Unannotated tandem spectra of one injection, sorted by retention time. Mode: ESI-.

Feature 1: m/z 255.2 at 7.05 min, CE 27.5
144.1:4 161.4:3 211.0:5 225.0:3 235.8:18 236.9:100 237.8:9 246.0:15 255.3:22

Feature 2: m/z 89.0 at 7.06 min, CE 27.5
88.9:100

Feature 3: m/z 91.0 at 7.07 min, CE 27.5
58.9:6 70.9:7 89.0:5 90.9:100

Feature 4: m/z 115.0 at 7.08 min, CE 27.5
71.1:1 97.0:4 115.0:100

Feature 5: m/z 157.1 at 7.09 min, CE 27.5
59.0:1 85.1:1 93.8:1 97.1:1 111.3:2 113.0:10 129.1:1 139.1:5 157.0:100

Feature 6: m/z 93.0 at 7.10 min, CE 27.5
92.9:100

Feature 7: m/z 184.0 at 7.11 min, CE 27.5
57.2:4 69.0:5 89.0:52 97.1:10 101.0:11 109.2:11 112.9:3 123.4:4 124.1:6 138.9:86 140.1:11 141.2:4 155.1:18 157.1:14 165.0:100 166.1:11 166.9:6 169.1:4 184.0:17

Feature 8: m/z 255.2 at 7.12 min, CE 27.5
192.1:12 211.0:12 232.9:4 235.8:9 236.9:100 238.0:21 244.9:11 245.9:35 255.0:23

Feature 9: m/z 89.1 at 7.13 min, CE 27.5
88.0:9 88.9:100

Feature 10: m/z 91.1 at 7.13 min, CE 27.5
58.9:5 70.9:9 88.9:2 90.9:100

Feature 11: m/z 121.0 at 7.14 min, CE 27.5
77.0:4 120.9:100

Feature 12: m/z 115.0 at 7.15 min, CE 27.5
70.9:3 86.9:1 96.8:2 115.1:100

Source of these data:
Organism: Rattus norvegicus
MS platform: Thermo Q Exactive Orbitrap
Preparation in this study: Brain hemisphere flash frozen in liquid nitrogen; reversed phase ACE Excel 2 C18-PFP column (100 x 2.1 mm, 2 um); Thermo Q Exactive Orbitrap, positive and negative modes.
Sample: method: negative mode, reversed phase C18-PFP; material: brain tissue; chromatography: Reversed phase; ACE Excel 2 C18-PFP (100 x 2.1mm, 2um)
Study: Cocaine administration and withdrawal
Repository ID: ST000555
